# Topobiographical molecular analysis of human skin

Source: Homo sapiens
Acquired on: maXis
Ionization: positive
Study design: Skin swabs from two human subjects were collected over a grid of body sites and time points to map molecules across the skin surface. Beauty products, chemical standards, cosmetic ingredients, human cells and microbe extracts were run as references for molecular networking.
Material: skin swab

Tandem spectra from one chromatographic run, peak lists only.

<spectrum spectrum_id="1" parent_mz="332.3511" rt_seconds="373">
<mz>149.059 149.024 205.085 105.034 273.186 150.027 240.267 91.053 122.040 150.061</mz>
<I>100 70 32 29 20 19 19 18 15 13</I>
</spectrum>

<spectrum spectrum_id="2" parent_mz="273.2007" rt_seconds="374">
<mz>255.173 129.069 225.130 155.083 198.134 167.086 158.963 197.139 105.073 111.060</mz>
<I>100 74 50 45 42 38 36 36 32 31</I>
</spectrum>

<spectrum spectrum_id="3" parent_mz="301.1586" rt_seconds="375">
<mz>245.077 298.121 124.117 240.231 244.133 258.242 134.085 177.086 184.013 125.094</mz>
<I>100 30 28 28 27 27 25 25 25 23</I>
</spectrum>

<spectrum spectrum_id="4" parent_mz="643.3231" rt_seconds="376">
<mz>365.136 366.140 625.386 457.338 241.117 623.394 133.101 351.001 129.077 217.105</mz>
<I>100 51 8 8 7 7 7 7 6 6</I>
</spectrum>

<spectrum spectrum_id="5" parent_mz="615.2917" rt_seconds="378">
<mz>337.104 338.108 301.138 613.385 437.211 335.126 227.196 335.223 335.167 597.430</mz>
<I>100 20 20 13 11 10 9 8 8 7</I>
</spectrum>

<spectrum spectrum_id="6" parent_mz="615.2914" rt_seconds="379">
<mz>337.106 338.105 301.141 595.407 339.162 423.237 227.204 437.211 338.242 613.417</mz>
<I>100 27 21 15 14 13 13 12 12 12</I>
</spectrum>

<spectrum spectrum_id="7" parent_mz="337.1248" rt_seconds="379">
<mz>151.094 335.260 263.240 317.272 210.151 296.277 132.979</mz>
<I>100 100 96 96 91 87 83</I>
</spectrum>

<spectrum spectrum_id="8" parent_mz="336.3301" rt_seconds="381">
<mz>151.094 120.959 257.262 259.128 276.182 207.101 211.109 319.274 317.264</mz>
<I>100 87 65 65 65 61 61 52 42</I>
</spectrum>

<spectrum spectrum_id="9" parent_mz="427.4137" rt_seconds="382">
<mz>324.325 325.328 326.332 104.071 323.339 151.075 367.151 367.234 394.297 327.290</mz>
<I>100 31 4 3 2 2 2 2 2 2</I>
</spectrum>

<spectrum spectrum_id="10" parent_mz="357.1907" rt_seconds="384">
<mz>163.076 105.033 355.110 165.073 177.090 120.056 355.215 186.997 197.155 182.071</mz>
<I>100 29 18 9 9 9 8 7 7 7</I>
</spectrum>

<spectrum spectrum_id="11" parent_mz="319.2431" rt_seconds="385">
<mz>265.252 283.263 109.101 248.241 171.137 266.252 163.161 129.128 233.118 169.194</mz>
<I>100 52 48 43 40 36 35 34 34 30</I>
</spectrum>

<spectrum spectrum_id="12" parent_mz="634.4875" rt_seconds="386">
<mz>617.425 339.160 618.426 619.425 337.107 268.215 335.259 107.084 491.285 131.072</mz>
<I>100 32 31 24 21 16 16 15 14 14</I>
</spectrum>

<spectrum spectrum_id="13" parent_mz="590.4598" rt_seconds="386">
<mz>573.396 447.256 575.396 574.403 291.236 282.188 365.131 118.077 314.205 321.211</mz>
<I>100 36 25 25 23 18 17 17 16 15</I>
</spectrum>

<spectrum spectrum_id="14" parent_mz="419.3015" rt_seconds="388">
<mz>163.076 164.079 105.032 171.116 99.058 148.038 385.289 127.108 177.110 221.127</mz>
<I>100 81 39 36 35 32 32 31 31 31</I>
</spectrum>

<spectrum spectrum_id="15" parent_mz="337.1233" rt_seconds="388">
<mz>314.720 151.114 288.897 200.981 212.196 335.127</mz>
<I>100 77 67 63 63 63</I>
</spectrum>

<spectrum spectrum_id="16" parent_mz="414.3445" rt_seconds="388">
<mz>271.155 397.290 247.202 103.056 163.075 398.300 371.150 165.133 271.209 105.036</mz>
<I>100 37 17 15 14 10 9 7 7 7</I>
</spectrum>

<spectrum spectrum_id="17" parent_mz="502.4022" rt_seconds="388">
<mz>485.348 359.204 486.347 291.233 360.213 335.259 133.085 253.142 407.331 165.090</mz>
<I>100 51 33 22 21 10 9 9 9 8</I>
</spectrum>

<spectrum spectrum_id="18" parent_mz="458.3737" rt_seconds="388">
<mz>315.181 441.321 209.116 442.330 316.186 291.229 165.090 133.085 227.128 383.290</mz>
<I>100 93 19 18 17 14 14 13 12 8</I>
</spectrum>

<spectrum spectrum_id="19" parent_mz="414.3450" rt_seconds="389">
<mz>271.154 272.159 397.299 105.071 273.161 209.118 398.297 369.153 121.066 163.072</mz>
<I>100 20 19 13 12 10 9 8 8 8</I>
</spectrum>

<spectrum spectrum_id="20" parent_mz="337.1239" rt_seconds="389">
<mz>334.239 142.940 149.131 149.097 227.134 124.994 334.690 152.093 151.097 335.223</mz>
<I>100 94 82 71 71 65 65 59 53 38</I>
</spectrum>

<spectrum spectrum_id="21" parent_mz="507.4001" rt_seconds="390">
<mz>429.320 424.366 498.855 430.321 505.863 499.362 425.371 407.332 499.860 177.111</mz>
<I>100 34 23 23 16 14 12 10 10 8</I>
</spectrum>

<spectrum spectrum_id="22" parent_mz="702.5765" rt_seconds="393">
<mz>685.514 365.135 686.519 133.086 221.140 700.438 176.117 625.033 163.080 371.234</mz>
<I>100 75 68 65 53 52 50 48 47 40</I>
</spectrum>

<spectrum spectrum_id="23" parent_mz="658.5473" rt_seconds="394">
<mz>641.480 642.483 119.086 323.188 265.173 519.323 188.103 251.173 320.762 639.482</mz>
<I>100 56 40 38 30 30 29 27 27 27</I>
</spectrum>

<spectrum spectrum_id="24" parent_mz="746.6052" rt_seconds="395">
<mz>729.529 730.540 177.108 271.264 325.157 221.157 616.634 315.287 483.370 440.233</mz>
<I>100 59 37 36 30 29 27 26 26 25</I>
</spectrum>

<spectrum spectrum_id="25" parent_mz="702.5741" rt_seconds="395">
<mz>685.512 365.137 337.100 686.518 102.066 212.130 131.088 700.447 265.189 266.171</mz>
<I>100 43 36 33 30 23 22 22 21 21</I>
</spectrum>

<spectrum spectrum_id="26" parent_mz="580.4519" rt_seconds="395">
<mz>133.089 574.373 571.908 576.836 549.721 491.343 551.391 97.101 270.885 304.228</mz>
<I>100 89 79 62 55 53 53 49 49 49</I>
</spectrum>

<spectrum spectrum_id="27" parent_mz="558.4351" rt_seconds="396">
<mz>549.883 133.087 550.390 377.214 556.453 550.899 556.422 541.350 552.362 523.367</mz>
<I>100 98 85 69 69 65 64 62 60 53</I>
</spectrum>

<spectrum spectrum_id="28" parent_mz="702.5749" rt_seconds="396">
<mz>685.509 365.138 503.304 686.517 133.086 337.108 105.034 353.194 464.700 177.114</mz>
<I>100 85 51 50 33 33 28 23 21 20</I>
</spectrum>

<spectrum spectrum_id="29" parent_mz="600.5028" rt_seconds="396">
<mz>583.439 584.442 415.252 519.375 257.246 518.372 177.115 416.259 517.368 301.268</mz>
<I>100 45 31 22 17 16 13 13 13 12</I>
</spectrum>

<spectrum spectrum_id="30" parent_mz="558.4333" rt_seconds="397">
<mz>556.441 550.396 549.888 133.086 539.412 163.151 552.367 277.824 552.881 193.112</mz>
<I>100 32 18 14 12 11 9 8 8 7</I>
</spectrum>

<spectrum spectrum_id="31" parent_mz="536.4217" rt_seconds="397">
<mz>527.874 530.349 133.086 528.379 531.363 533.387 437.284 365.136 533.343 126.039</mz>
<I>100 70 53 48 33 30 30 26 26 25</I>
</spectrum>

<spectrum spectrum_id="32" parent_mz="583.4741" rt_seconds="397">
<mz>133.086 177.111 257.246 581.236 117.093 415.249 265.167 580.426 327.204 232.131</mz>
<I>100 44 33 31 23 20 20 19 18 16</I>
</spectrum>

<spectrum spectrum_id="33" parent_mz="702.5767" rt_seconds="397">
<mz>685.505 365.141 686.508 605.418 503.311 177.111 196.012 647.419 357.207 252.182</mz>
<I>100 74 61 58 40 36 31 27 25 23</I>
</spectrum>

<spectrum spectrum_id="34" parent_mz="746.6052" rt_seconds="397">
<mz>729.524 729.574 483.364 177.112 730.549 161.128 167.093 213.049 207.036 149.026</mz>
<I>100 70 56 49 49 47 47 47 44 42</I>
</spectrum>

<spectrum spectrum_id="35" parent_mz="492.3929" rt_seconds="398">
<mz>483.852 484.351 486.329 484.857 133.084 384.240 333.191 485.353 271.268 475.337</mz>
<I>100 55 54 35 23 21 17 15 13 12</I>
</spectrum>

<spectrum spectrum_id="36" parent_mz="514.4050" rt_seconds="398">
<mz>512.415 505.862 495.387 506.366 133.085 496.392 508.340 177.112 508.843 414.761</mz>
<I>100 23 20 20 14 13 8 8 8 6</I>
</spectrum>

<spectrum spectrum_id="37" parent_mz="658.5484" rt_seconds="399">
<mz>641.483 642.483 561.401 177.111 459.280 365.140 562.378 327.195 448.737 313.789</mz>
<I>100 63 45 34 32 30 30 29 25 22</I>
</spectrum>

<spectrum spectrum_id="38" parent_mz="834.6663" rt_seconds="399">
<mz>133.085 817.589 818.593 578.317 174.154 751.375 832.603 145.101 179.108 754.414</mz>
<I>100 100 100 82 76 71 65 62 62 62</I>
</spectrum>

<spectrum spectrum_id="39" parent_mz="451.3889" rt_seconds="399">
<mz>177.112 133.086 283.176 188.102 169.193 166.091 351.200 257.247 340.715 124.079</mz>
<I>100 87 45 23 21 19 17 16 13 12</I>
</spectrum>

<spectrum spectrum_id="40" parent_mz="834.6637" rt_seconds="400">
<mz>817.592 133.083 737.505 525.871 818.589 315.293 755.465 221.163 309.197 612.934</mz>
<I>100 73 40 35 31 29 27 26 24 24</I>
</spectrum>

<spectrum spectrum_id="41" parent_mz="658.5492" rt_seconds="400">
<mz>641.483 341.261 177.110 642.482 133.084 471.348 459.281 415.263 353.213 553.435</mz>
<I>100 54 42 42 34 30 28 23 20 20</I>
</spectrum>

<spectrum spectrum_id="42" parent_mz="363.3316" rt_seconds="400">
<mz>195.123 133.086 177.113 151.096 163.077 196.123 164.079 243.103 169.195 257.245</mz>
<I>100 45 37 35 19 14 11 10 9 9</I>
</spectrum>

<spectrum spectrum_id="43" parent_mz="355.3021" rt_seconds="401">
<mz>353.267 313.296 167.013 183.103 113.076 209.040 271.897 353.172 325.250 331.301</mz>
<I>100 71 69 66 63 63 57 57 54 43</I>
</spectrum>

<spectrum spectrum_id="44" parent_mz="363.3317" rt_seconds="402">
<mz>195.123 133.085 164.079 106.039 151.099 91.052 325.205 340.722 196.124 257.176</mz>
<I>100 84 73 60 57 38 38 36 35 35</I>
</spectrum>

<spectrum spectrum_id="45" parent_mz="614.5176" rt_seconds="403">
<mz>597.457 415.253 598.466 177.110 271.263 325.197 133.085 309.187 416.250 155.138</mz>
<I>100 44 23 17 17 16 13 12 11 11</I>
</spectrum>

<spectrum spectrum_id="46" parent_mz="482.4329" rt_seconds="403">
<mz>465.378 283.175 133.086 466.382 177.113 221.138 284.175 467.387 315.284 183.215</mz>
<I>100 52 42 27 13 12 12 8 7 6</I>
</spectrum>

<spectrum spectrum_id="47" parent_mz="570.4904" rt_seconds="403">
<mz>553.431 554.440 371.226 177.112 315.288 327.204 221.140 133.086 267.161 272.266</mz>
<I>100 39 34 13 13 12 12 9 9 8</I>
</spectrum>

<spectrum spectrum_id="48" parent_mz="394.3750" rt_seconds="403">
<mz>195.122 377.325 378.328 133.087 151.093 196.129 177.109 360.877 125.101 177.168</mz>
<I>100 62 34 21 15 14 10 8 8 7</I>
</spectrum>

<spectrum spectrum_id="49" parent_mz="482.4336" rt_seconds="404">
<mz>465.377 283.175 466.379 177.111 221.141 133.086 284.180 315.287 183.210 195.123</mz>
<I>100 74 33 27 24 23 15 15 9 8</I>
</spectrum>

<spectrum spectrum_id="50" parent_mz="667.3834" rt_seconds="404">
<mz>365.135 664.468 325.197 663.464 366.140 665.469 326.202 327.200 664.367 291.203</mz>
<I>100 71 42 38 22 14 14 11 10 6</I>
</spectrum>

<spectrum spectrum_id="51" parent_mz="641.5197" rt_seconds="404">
<mz>337.106 325.198 133.085 177.113 265.165 341.173 221.140 338.112 459.276 175.095</mz>
<I>100 98 52 36 25 23 23 22 21 18</I>
</spectrum>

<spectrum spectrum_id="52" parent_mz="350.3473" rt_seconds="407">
<mz>151.096 333.300 133.087 271.261 152.100 127.147 334.305 107.078 201.159 297.146</mz>
<I>100 21 16 15 14 10 9 7 6 6</I>
</spectrum>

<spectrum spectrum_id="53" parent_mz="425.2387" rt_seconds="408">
<mz>365.190 240.149 313.135 407.335 385.172 309.214 177.113 275.136 314.134 423.375</mz>
<I>100 41 34 32 30 29 26 25 25 25</I>
</spectrum>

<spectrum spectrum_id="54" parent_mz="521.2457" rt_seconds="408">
<mz>470.188 118.941 241.077 441.155 125.063 507.999 192.074 228.163 288.107 312.175</mz>
<I>100 92 92 92 88 88 85 85 85 85</I>
</spectrum>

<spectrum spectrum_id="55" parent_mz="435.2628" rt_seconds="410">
<mz>421.351 239.150 355.280 177.111 133.085 422.353 195.122 356.287 221.139 178.117</mz>
<I>100 75 45 26 18 13 12 12 11 8</I>
</spectrum>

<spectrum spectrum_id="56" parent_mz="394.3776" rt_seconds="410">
<mz>195.123 377.325 378.331 133.086 183.211 177.111 196.125 353.174 178.114 184.215</mz>
<I>100 64 15 14 9 8 6 6 4 4</I>
</spectrum>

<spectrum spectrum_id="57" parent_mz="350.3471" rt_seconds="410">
<mz>151.096 333.301 133.085 107.069 152.097 183.211 334.298 194.942 111.114 271.264</mz>
<I>100 32 14 11 9 7 7 6 5 5</I>
</spectrum>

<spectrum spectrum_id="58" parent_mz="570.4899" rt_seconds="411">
<mz>553.429 371.227 554.437 133.085 315.290 555.439 271.261 265.161 372.234 177.111</mz>
<I>100 37 22 18 12 11 10 10 9 9</I>
</spectrum>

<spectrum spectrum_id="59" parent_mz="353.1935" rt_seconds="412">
<mz>151.097 142.938 152.098 133.087 141.164 187.098 334.310 109.068 119.082 351.248</mz>
<I>100 53 48 37 32 32 32 29 28 27</I>
</spectrum>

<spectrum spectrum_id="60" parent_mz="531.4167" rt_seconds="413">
<mz>529.351 512.404 133.082 528.439 361.201 341.111 511.415 169.101 329.210 247.206</mz>
<I>100 58 47 37 32 31 31 28 27 26</I>
</spectrum>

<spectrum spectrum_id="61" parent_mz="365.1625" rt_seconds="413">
<mz>281.240 327.146 243.115 321.207 285.168 236.090 298.172</mz>
<I>100 76 68 65 59 56 44</I>
</spectrum>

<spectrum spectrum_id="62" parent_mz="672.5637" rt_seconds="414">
<mz>173.154 231.196 655.502 331.192 117.091 233.177 289.236 656.506 115.111 133.105</mz>
<I>100 86 61 49 34 26 26 24 23 19</I>
</spectrum>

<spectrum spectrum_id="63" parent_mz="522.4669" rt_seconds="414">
<mz>509.403 327.199 145.122 177.114 317.208 221.143 456.167 505.416 175.131 315.299</mz>
<I>100 54 27 21 12 11 10 9 9 8</I>
</spectrum>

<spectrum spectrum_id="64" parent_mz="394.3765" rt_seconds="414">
<mz>195.122 377.326 177.113 378.328 133.086 183.213 196.127 134.087 117.090 245.156</mz>
<I>100 37 10 10 9 8 8 5 4 4</I>
</spectrum>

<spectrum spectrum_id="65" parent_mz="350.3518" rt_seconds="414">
<mz>151.097 133.086 333.300 119.085 107.071 152.101 120.086 141.162 193.161 121.099</mz>
<I>100 23 14 13 7 7 7 6 6 6</I>
</spectrum>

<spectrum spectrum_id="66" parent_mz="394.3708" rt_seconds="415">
<mz>195.123 377.328 133.085 196.126 378.331 177.114 183.210 178.118 271.265 151.095</mz>
<I>100 74 36 18 14 12 8 6 5 4</I>
</spectrum>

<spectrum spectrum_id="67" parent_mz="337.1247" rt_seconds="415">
<mz>222.084 335.163 195.028 279.167 255.101 151.099</mz>
<I>100 100 95 91 86 82</I>
</spectrum>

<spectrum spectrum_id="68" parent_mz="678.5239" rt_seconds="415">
<mz>365.133 337.105 366.141 365.199 427.166 257.236 487.275 675.532 138.101 273.164</mz>
<I>100 37 26 21 20 19 19 19 18 18</I>
</spectrum>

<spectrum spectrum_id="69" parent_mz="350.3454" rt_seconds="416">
<mz>151.097 333.299 133.085 183.211 331.262 152.100 271.259 332.267 334.300 139.083</mz>
<I>100 32 15 11 11 7 6 6 6 4</I>
</spectrum>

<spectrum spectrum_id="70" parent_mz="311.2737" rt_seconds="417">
<mz>111.062 111.123 150.099 149.021 253.260 209.115 161.096 297.270 236.988 295.234</mz>
<I>100 86 86 82 79 75 71 71 68 68</I>
</spectrum>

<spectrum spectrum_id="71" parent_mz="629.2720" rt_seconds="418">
<mz>261.112 409.126 627.407 215.149 141.113 566.098 342.997 139.098 309.285 412.186</mz>
<I>100 65 55 43 40 40 38 37 37 37</I>
</spectrum>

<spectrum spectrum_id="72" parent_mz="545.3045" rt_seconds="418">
<mz>465.312 199.971 144.936 509.384 273.177 139.077 142.940 362.919 441.323 240.096</mz>
<I>100 93 73 66 61 59 55 52 52 50</I>
</spectrum>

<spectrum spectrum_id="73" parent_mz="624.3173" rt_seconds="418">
<mz>163.075 105.033 221.117 369.132 164.079 370.144 295.186 622.443 129.981 573.432</mz>
<I>100 25 18 12 11 7 7 6 6 5</I>
</spectrum>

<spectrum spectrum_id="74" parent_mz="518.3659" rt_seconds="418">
<mz>421.352 422.352 438.378 177.090 439.384 239.146 105.033 133.083 515.384 377.192</mz>
<I>100 41 39 30 20 16 14 14 13 13</I>
</spectrum>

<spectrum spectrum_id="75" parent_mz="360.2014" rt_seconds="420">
<mz>163.074 105.034 201.147 251.048 164.076 259.067 142.975 152.061 265.208 298.282</mz>
<I>100 50 24 24 13 9 8 8 8 8</I>
</spectrum>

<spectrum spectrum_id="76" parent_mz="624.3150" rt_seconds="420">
<mz>163.076 105.033 221.115 106.036 164.076 427.175 607.247 429.379 223.895 327.761</mz>
<I>100 23 21 13 13 7 7 6 6 6</I>
</spectrum>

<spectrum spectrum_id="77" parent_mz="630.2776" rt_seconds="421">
<mz>261.109 230.149 133.099 289.090 461.298 618.662 171.072 204.148 225.047 269.189</mz>
<I>100 67 62 62 59 59 56 56 56 56</I>
</spectrum>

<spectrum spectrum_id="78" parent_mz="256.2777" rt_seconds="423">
<mz>95.086 113.093 145.123 251.910 103.077 105.032 165.079 206.201 237.223 201.188</mz>
<I>100 96 87 87 83 83 83 83 83 65</I>
</spectrum>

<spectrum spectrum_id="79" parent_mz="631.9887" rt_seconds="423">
<mz>629.236 630.242 410.121 409.129 261.108 337.110 507.196 262.113 513.377 629.090</mz>
<I>100 54 35 31 29 23 21 20 16 13</I>
</spectrum>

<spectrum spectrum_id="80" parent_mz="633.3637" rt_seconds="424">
<mz>513.380 141.111 631.429 554.432 177.118 102.068 306.844 630.465 201.097 243.149</mz>
<I>100 61 59 54 47 46 44 44 42 42</I>
</spectrum>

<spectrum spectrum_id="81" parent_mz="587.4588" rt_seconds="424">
<mz>578.912 509.405 579.411 177.113 581.380 510.398 413.289 363.235 327.779 584.886</mz>
<I>100 82 60 58 53 40 34 33 32 28</I>
</spectrum>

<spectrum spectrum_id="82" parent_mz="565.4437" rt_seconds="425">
<mz>556.898 557.406 133.085 177.111 559.373 559.876 503.109 558.898 210.099 470.262</mz>
<I>100 44 43 36 34 25 24 24 20 20</I>
</spectrum>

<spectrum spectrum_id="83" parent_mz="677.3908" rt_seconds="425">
<mz>365.134 337.104 557.405 338.106 366.136 558.405 675.468 217.160 117.068 449.255</mz>
<I>100 55 42 23 22 19 19 19 17 17</I>
</spectrum>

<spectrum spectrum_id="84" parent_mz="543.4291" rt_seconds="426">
<mz>534.886 535.383 295.689 537.363 535.888 436.786 349.781 536.403 125.132 490.868</mz>
<I>100 76 38 38 36 33 31 25 20 20</I>
</spectrum>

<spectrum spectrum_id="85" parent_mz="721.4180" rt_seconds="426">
<mz>602.436 601.432 620.436 550.341 583.633 365.138 666.440 125.052 257.132 421.315</mz>
<I>100 91 39 27 27 25 23 21 21 21</I>
</spectrum>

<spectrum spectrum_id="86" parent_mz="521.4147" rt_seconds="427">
<mz>512.872 513.373 515.347 513.877 177.112 133.084 515.852 221.136 514.379 516.352</mz>
<I>100 97 44 28 18 17 15 14 14 13</I>
</spectrum>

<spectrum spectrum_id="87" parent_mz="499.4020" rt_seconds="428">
<mz>490.859 491.363 493.838 493.338 492.358 491.862 453.293 133.085 395.221 377.212</mz>
<I>100 96 31 29 25 17 15 15 14 13</I>
</spectrum>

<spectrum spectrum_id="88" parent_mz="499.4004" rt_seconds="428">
<mz>490.858 491.361 493.335 491.857 493.837 133.085 392.747 451.320 497.359 384.246</mz>
<I>100 59 44 27 21 19 15 12 11 11</I>
</spectrum>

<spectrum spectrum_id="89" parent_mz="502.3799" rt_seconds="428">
<mz>499.869 499.372 490.858 491.362 493.335 500.375 493.834 133.087 500.324 491.861</mz>
<I>100 77 72 67 60 55 28 26 25 24</I>
</spectrum>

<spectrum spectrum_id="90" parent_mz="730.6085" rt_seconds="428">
<mz>173.153 231.196 232.193 349.262 715.526 175.166 318.218 407.321 713.533 227.131</mz>
<I>100 78 69 66 59 47 45 43 41 40</I>
</spectrum>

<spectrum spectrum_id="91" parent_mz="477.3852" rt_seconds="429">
<mz>468.843 469.348 471.324 471.825 470.348 285.277 177.108 133.088 429.305 472.328</mz>
<I>100 52 32 23 20 17 16 14 12 12</I>
</spectrum>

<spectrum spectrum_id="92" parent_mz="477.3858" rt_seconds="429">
<mz>468.845 469.349 471.323 469.846 471.827 470.353 373.216 177.116 133.084 468.957</mz>
<I>100 79 45 30 22 17 14 13 11 11</I>
</spectrum>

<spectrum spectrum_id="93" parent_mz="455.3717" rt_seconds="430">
<mz>446.832 449.313 447.331 449.809 351.202 447.830 340.209 133.085 177.118 450.310</mz>
<I>100 66 58 39 30 26 21 17 17 16</I>
</spectrum>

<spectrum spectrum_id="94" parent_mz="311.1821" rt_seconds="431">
<mz>135.044 118.079 161.099 177.055 162.104 162.063 179.071 105.074 228.166 151.941</mz>
<I>100 87 75 68 57 51 42 36 36 32</I>
</spectrum>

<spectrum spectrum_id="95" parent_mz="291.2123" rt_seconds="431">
<mz>161.061 179.070 133.064 118.041 162.063 180.075 134.069 203.141 119.045 172.087</mz>
<I>100 29 22 20 20 13 7 5 5 5</I>
</spectrum>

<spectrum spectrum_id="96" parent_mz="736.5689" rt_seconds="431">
<mz>311.301 313.177 555.309 157.967 601.437 734.469 231.199 395.234 157.999 174.159</mz>
<I>100 88 68 63 59 59 56 56 54 54</I>
</spectrum>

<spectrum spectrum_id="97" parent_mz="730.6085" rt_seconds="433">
<mz>173.151 115.112 231.196 713.535 347.276 289.239 232.198 249.205 692.455 550.831</mz>
<I>100 46 43 37 33 24 23 21 21 21</I>
</spectrum>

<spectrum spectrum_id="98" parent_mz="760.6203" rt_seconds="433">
<mz>743.552 744.553 265.166 285.280 221.135 177.110 89.060 286.287 398.252 133.088</mz>
<I>100 45 25 24 19 19 17 17 17 16</I>
</spectrum>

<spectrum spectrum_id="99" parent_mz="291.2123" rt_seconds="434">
<mz>161.061 179.072 133.065 118.041 103.053 162.063 180.074 178.067 102.044 117.036</mz>
<I>100 77 32 21 19 19 9 8 8 6</I>
</spectrum>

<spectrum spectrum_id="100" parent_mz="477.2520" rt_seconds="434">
<mz>279.058 145.106 411.359 434.085 91.053 165.130 268.150 241.077 287.183 460.351</mz>
<I>100 74 74 74 71 69 69 57 57 57</I>
</spectrum>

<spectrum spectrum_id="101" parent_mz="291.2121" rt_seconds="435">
<mz>161.059 179.070 133.064 162.063 180.071 118.041 90.044 157.877 115.074 191.142</mz>
<I>100 59 11 10 7 5 4 3 2 2</I>
</spectrum>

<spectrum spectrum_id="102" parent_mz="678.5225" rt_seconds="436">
<mz>365.135 337.103 366.132 283.265 311.286 674.530 169.073 675.535 382.112 285.283</mz>
<I>100 43 41 30 26 24 23 23 22 20</I>
</spectrum>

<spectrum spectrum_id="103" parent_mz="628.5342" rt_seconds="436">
<mz>611.477 133.084 283.260 177.113 329.305 612.474 265.167 390.301 243.157 255.213</mz>
<I>100 52 35 34 33 27 27 21 20 20</I>
</spectrum>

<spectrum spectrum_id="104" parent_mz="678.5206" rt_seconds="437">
<mz>365.135 337.108 675.540 133.087 366.143 221.138 257.256 115.049 611.183 646.346</mz>
<I>100 46 26 20 20 17 17 16 15 15</I>
</spectrum>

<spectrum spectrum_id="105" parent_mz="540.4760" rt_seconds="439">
<mz>523.422 524.427 327.202 328.204 285.279 177.112 329.302 525.425 133.086 241.252</mz>
<I>100 39 27 21 17 13 11 11 9 9</I>
</spectrum>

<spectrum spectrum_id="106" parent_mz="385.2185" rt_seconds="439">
<mz>272.069 273.071 383.277 280.025 260.002 284.159 248.154 277.913 105.032 187.150</mz>
<I>100 70 40 32 27 26 25 24 23 23</I>
</spectrum>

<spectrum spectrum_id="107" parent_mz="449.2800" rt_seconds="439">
<mz>369.298 370.302 133.085 371.315 439.249 114.097 256.014 393.686 133.103 213.162</mz>
<I>100 14 7 7 5 4 4 4 4 4</I>
</spectrum>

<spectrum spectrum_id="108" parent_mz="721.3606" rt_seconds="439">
<mz>250.088 204.084 133.090 365.136 232.079 251.092 105.034 177.090 467.038 178.089</mz>
<I>100 53 45 45 41 37 35 31 28 26</I>
</spectrum>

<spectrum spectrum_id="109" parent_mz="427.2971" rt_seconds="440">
<mz>384.194 385.195 347.318 151.096 348.318 133.089 152.097 272.065 386.194 125.994</mz>
<I>100 31 25 18 17 14 10 9 8 7</I>
</spectrum>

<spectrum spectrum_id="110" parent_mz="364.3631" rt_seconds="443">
<mz>151.097 347.317 133.085 348.316 250.087 197.226 213.226 139.150 152.093 319.279</mz>
<I>100 71 14 12 10 10 8 7 7 7</I>
</spectrum>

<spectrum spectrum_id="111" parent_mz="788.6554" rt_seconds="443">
<mz>771.582 173.153 231.200 289.232 347.287 115.111 174.158 515.262 537.493 117.089</mz>
<I>100 91 74 62 54 46 46 43 43 42</I>
</spectrum>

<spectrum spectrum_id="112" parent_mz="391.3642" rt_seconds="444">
<mz>195.122 133.087 295.263 177.111 149.024 196.126 296.264 141.160 285.277 151.097</mz>
<I>100 62 37 36 21 12 12 12 12 11</I>
</spectrum>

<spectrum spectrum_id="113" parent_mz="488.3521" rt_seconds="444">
<mz>391.342 392.340 195.120 241.080 175.155 408.366 129.997 133.086 95.084 131.001</mz>
<I>100 26 21 12 11 10 10 10 10 9</I>
</spectrum>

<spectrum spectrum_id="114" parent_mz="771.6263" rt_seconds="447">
<mz>173.154 231.198 115.112 289.235 174.158 407.302 347.277 233.176 249.202 349.253</mz>
<I>100 55 41 27 25 16 15 12 12 11</I>
</spectrum>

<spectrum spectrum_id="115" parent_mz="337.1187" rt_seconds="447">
<mz>109.099 256.258 319.219 335.120 313.202</mz>
<I>100 96 91 91 87</I>
</spectrum>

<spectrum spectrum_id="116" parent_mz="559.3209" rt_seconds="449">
<mz>309.281 481.428 142.938 155.096 393.335 262.200 456.343 123.083 385.133 486.389</mz>
<I>100 45 34 33 29 28 28 27 27 27</I>
</spectrum>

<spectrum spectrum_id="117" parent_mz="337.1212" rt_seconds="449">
<mz>107.067 291.084 335.243 265.170 149.025</mz>
<I>100 84 84 80 72</I>
</spectrum>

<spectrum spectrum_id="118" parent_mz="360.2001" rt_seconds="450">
<mz>163.074 105.033 164.079 106.039 149.022 283.154 134.068 145.068 358.370 204.081</mz>
<I>100 34 32 11 7 7 6 6 6 4</I>
</spectrum>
